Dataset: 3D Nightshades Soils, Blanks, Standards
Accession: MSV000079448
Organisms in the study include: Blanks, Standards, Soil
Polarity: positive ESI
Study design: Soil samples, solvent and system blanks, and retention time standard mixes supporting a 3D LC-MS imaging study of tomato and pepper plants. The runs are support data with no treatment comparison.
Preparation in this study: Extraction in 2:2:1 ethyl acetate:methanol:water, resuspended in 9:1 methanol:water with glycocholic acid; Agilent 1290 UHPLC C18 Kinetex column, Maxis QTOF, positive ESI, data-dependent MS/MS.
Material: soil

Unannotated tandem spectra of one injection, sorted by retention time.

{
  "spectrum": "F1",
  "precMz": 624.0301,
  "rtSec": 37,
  "peaks": [[622.029,100],[540.004,20],[477.985,9],[558.017,9],[475.992,7],[393.970,6],[413.976,4],[455.986,4],[415.971,4],[289.943,3],[331.951,3],[541.005,3],[351.958,2],[624.034,2]]
}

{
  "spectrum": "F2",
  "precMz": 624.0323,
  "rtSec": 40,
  "peaks": [[622.029,100],[540.006,14],[477.989,7],[393.968,5],[475.989,4],[558.013,4],[455.987,3],[413.976,3],[624.030,3],[331.951,3],[351.961,2],[541.008,2]]
}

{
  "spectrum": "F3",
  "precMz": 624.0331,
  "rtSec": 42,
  "peaks": [[622.029,100],[540.004,11],[477.988,6],[558.015,5],[393.970,4],[624.036,4],[475.989,4],[455.984,3],[413.974,3],[331.950,3],[351.959,2],[289.942,2],[415.972,2]]
}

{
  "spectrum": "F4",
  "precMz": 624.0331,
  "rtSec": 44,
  "peaks": [[622.030,100],[540.006,16],[477.987,8],[558.019,5],[393.971,4],[455.986,4],[475.992,4],[624.029,4],[413.976,3],[415.971,2],[541.005,2]]
}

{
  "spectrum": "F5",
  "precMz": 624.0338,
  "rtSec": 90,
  "peaks": [[622.029,100],[540.004,15],[477.992,7],[475.992,6],[393.968,6],[558.011,5],[455.985,4],[624.031,4],[331.954,3],[415.968,3],[541.012,3],[413.975,2]]
}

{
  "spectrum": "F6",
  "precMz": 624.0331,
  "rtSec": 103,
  "peaks": [[622.029,100],[540.005,16],[477.986,7],[558.013,6],[475.993,4],[393.971,4],[624.031,3],[455.985,3],[541.003,2],[413.974,2],[415.972,2]]
}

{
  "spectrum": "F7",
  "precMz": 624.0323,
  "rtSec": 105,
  "peaks": [[622.029,100],[540.005,17],[477.989,8],[558.014,6],[393.970,4],[415.971,4],[455.987,4],[331.952,3],[475.991,3],[624.033,3],[541.010,3],[413.979,3],[289.941,2]]
}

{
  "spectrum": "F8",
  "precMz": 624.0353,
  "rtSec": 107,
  "peaks": [[622.028,100],[540.004,16],[477.989,7],[558.017,6],[393.968,6],[475.992,4],[624.035,3],[541.008,3],[413.976,3],[455.987,3],[289.940,3],[415.970,2],[331.952,2]]
}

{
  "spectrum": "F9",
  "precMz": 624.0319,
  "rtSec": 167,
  "peaks": [[622.029,100],[540.005,17],[477.988,7],[558.016,5],[475.991,5],[455.986,4],[393.970,4],[331.950,4],[413.973,4],[478.988,2],[624.038,2],[245.935,2],[351.959,2]]
}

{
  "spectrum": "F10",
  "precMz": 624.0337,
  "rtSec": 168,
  "peaks": [[622.030,100],[540.005,12],[477.987,7],[393.969,5],[558.017,5],[455.989,3],[475.993,3],[624.029,3],[413.976,3],[457.979,3],[331.952,2],[415.970,2],[311.945,2]]
}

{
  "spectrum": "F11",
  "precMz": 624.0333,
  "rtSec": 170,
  "peaks": [[622.029,100],[540.003,15],[477.990,9],[558.015,6],[393.969,5],[455.987,4],[331.949,4],[413.973,4],[475.991,3],[624.033,3],[289.941,3],[541.010,2]]
}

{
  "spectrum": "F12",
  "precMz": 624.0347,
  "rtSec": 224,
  "peaks": [[622.029,100],[540.004,15],[477.988,6],[558.017,5],[475.992,5],[415.966,4],[393.973,4],[455.989,3],[351.957,3],[125.991,3],[624.033,2],[331.951,2],[333.943,2],[541.013,2],[289.939,2],[413.979,2]]
}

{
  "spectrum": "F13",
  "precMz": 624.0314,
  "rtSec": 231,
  "peaks": [[622.029,100],[540.005,14],[558.013,5],[477.988,5],[393.968,5],[475.993,4],[331.951,3],[541.011,3],[413.976,3],[455.985,3],[624.034,3],[391.966,2]]
}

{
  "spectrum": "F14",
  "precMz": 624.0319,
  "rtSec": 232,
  "peaks": [[622.029,100],[540.003,17],[477.986,9],[475.991,5],[558.016,4],[455.984,4],[393.969,4],[541.005,3],[624.034,3],[413.977,3],[411.989,2],[331.953,2],[289.941,2],[415.969,2],[351.957,2]]
}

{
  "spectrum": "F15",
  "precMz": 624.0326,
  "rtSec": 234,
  "peaks": [[622.029,100],[540.006,15],[477.986,6],[393.968,5],[558.014,5],[455.987,4],[541.006,4],[331.954,3],[413.975,3],[415.972,3],[289.942,3],[475.991,3],[624.036,2]]
}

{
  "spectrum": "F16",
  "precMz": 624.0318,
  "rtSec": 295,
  "peaks": [[622.029,100],[540.004,16],[558.016,8],[393.970,6],[475.992,6],[477.988,6],[415.970,4],[455.985,3],[457.979,3],[624.034,2],[331.952,2],[413.980,2],[351.958,2],[395.964,2]]
}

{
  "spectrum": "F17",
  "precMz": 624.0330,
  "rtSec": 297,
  "peaks": [[622.029,100],[540.005,16],[477.988,8],[624.031,6],[558.017,5],[393.971,4],[455.987,4],[475.993,4],[413.972,4],[331.952,3],[415.969,3],[541.011,2],[351.960,2],[269.939,2]]
}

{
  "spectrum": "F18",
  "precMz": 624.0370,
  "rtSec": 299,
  "peaks": [[622.029,100],[540.004,15],[477.986,7],[393.968,5],[455.984,4],[331.950,4],[558.016,3],[413.971,3],[475.993,3],[415.966,3],[541.005,3],[559.020,3],[624.037,2],[351.957,2],[289.941,2]]
}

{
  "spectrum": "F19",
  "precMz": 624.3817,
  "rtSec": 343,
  "peaks": [[622.029,100],[540.004,17],[624.377,13],[477.993,10],[558.015,6],[393.969,5],[413.977,5],[475.993,5],[455.987,4],[331.951,4],[415.968,4],[133.086,4],[155.100,3],[289.941,2],[541.004,2],[287.945,2],[245.936,2]]
}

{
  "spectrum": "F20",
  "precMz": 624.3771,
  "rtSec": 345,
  "peaks": [[622.028,100],[540.006,20],[477.987,8],[558.013,6],[393.967,5],[351.958,5],[331.954,4],[455.983,3],[413.975,3],[475.989,3],[415.969,3],[289.938,3],[541.011,3],[624.374,2],[391.975,2],[287.947,2],[133.084,2],[247.930,2],[457.984,2]]
}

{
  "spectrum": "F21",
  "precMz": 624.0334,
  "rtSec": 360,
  "peaks": [[622.028,100],[540.006,12],[558.017,7],[477.988,6],[624.031,5],[475.986,5],[393.965,4],[455.986,4],[413.976,3],[331.949,3],[415.969,3],[541.001,2]]
}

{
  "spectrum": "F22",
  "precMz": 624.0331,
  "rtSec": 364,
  "peaks": [[622.029,100],[540.005,14],[558.014,7],[475.995,6],[477.988,5],[393.968,4],[455.985,4],[624.041,3],[413.976,3],[331.952,3],[415.971,2]]
}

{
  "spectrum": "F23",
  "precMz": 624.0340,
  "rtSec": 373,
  "peaks": [[622.030,100],[540.005,21],[477.988,7],[475.992,6],[393.969,4],[558.016,4],[624.035,4],[413.975,3],[331.955,3],[455.987,3],[415.969,2],[351.958,2],[292.923,2],[287.946,2],[352.945,2],[395.966,2]]
}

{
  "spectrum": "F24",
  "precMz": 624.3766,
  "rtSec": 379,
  "peaks": [[622.029,100],[540.007,19],[393.968,10],[477.991,8],[413.976,6],[475.992,6],[541.001,6],[331.953,5],[415.971,5],[558.016,5],[455.987,4],[624.382,4],[291.940,3],[287.944,3],[290.930,3],[311.948,3],[351.956,3],[212.913,3],[560.012,2],[396.948,2]]
}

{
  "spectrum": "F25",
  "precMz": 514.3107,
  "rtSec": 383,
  "peaks": [[514.310,100],[133.084,11],[121.064,10],[511.800,7],[165.094,7],[166.087,5],[177.114,5]]
}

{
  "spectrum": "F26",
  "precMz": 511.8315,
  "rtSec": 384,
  "peaks": [[235.168,100],[121.067,79],[191.143,64],[166.090,63],[133.090,61],[144.077,61],[147.078,55]]
}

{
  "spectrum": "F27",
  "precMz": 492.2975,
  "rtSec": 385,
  "peaks": [[492.297,100],[144.076,17],[121.066,14],[165.092,12],[166.089,10],[490.295,10],[477.280,7],[489.792,7],[188.103,6],[147.081,6]]
}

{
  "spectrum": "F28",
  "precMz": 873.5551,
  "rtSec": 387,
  "peaks": [[873.556,100]]
}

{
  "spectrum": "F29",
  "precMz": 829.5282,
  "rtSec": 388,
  "peaks": [[829.528,100]]
}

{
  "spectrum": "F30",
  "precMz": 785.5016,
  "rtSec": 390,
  "peaks": [[785.501,100],[184.072,15],[243.118,3],[125.003,2],[271.153,2],[185.075,1]]
}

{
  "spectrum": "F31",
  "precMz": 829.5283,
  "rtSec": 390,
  "peaks": [[829.527,100],[214.117,3]]
}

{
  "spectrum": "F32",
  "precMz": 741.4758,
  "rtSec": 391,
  "peaks": [[741.476,100],[287.146,2],[335.166,1]]
}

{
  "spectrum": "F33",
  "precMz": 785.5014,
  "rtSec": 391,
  "peaks": [[785.501,100],[184.072,34]]
}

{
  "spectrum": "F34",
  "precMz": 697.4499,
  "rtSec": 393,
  "peaks": [[697.449,100],[199.093,1]]
}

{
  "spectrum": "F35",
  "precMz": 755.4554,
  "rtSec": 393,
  "peaks": [[755.454,100],[184.073,46],[389.173,4],[697.453,3],[185.073,3],[698.453,3]]
}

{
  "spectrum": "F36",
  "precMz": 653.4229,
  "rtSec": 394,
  "peaks": [[653.423,100]]
}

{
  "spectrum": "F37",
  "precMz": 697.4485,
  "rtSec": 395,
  "peaks": [[697.449,100]]
}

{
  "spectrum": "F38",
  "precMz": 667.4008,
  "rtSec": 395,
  "peaks": [[667.403,100],[609.396,3],[610.408,2],[389.173,2],[213.104,1]]
}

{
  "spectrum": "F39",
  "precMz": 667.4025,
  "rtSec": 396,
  "peaks": [[667.403,100],[609.395,5],[610.395,3],[597.320,1],[271.155,1],[301.122,1],[229.070,1],[103.041,1],[227.121,1]]
}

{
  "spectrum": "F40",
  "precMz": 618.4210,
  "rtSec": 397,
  "peaks": [[235.168,100],[540.004,94],[103.041,91],[165.089,49],[133.084,47],[175.096,46],[531.316,39],[558.015,39],[191.141,38],[279.193,36],[209.116,30],[235.116,30],[217.158,30],[413.975,28],[147.065,28],[475.985,27],[618.419,27],[205.157,27],[477.986,26],[393.966,26],[121.066,26],[305.245,24],[236.171,24],[149.098,24],[191.090,23],[135.080,22],[189.126,19],[461.236,19]]
}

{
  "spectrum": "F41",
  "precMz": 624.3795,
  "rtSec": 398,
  "peaks": [[622.028,100],[624.379,47],[540.006,18],[565.367,8],[477.990,7],[475.992,6],[393.969,5],[455.986,5],[269.938,4],[331.952,3],[351.959,3],[287.949,3],[415.975,3],[558.014,3],[289.944,2],[141.015,2],[352.941,2],[411.986,2],[541.002,2],[457.980,2],[413.976,2],[309.943,2]]
}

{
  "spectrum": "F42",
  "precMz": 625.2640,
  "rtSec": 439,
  "peaks": [[622.027,100],[623.031,42],[565.242,25],[540.006,24],[538.259,15],[625.264,14],[558.019,13],[477.988,13],[539.256,10],[331.953,10],[466.233,10],[521.251,9],[492.211,9],[413.969,9],[541.004,8],[493.254,8],[607.262,8],[478.990,7],[566.246,7],[393.969,7],[267.944,7],[582.286,7],[451.215,6],[373.963,6],[526.255,6],[494.264,5],[503.244,5],[457.987,5]]
}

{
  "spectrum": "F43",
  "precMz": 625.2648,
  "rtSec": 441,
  "peaks": [[622.028,100],[623.034,42],[540.005,18],[625.263,12],[565.244,10],[541.012,10],[538.257,9],[521.245,7],[475.992,7],[415.967,7],[393.969,7],[351.962,6],[466.227,6],[331.949,5],[566.252,5],[539.266,5],[558.015,4]]
}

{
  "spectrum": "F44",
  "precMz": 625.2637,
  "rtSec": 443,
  "peaks": [[622.028,100],[623.031,52],[540.007,14],[477.989,12],[541.012,11],[558.017,8],[475.991,7],[415.965,7],[331.952,6],[245.934,5],[455.987,5],[311.947,5],[229.927,5],[559.017,5],[351.959,5],[269.929,5],[393.967,4],[538.254,4]]
}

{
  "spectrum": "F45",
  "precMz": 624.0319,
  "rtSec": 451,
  "peaks": [[622.029,100],[540.006,17],[477.987,8],[475.994,7],[393.970,6],[558.015,6],[624.031,5],[457.985,4],[415.970,3],[455.987,3],[353.952,3],[309.949,3],[289.939,2],[292.929,2],[269.937,2],[331.951,2],[351.959,2]]
}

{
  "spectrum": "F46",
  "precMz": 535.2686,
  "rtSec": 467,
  "peaks": [[535.270,100],[507.276,12],[435.258,4],[508.267,3],[515.242,3],[506.230,2],[533.249,2]]
}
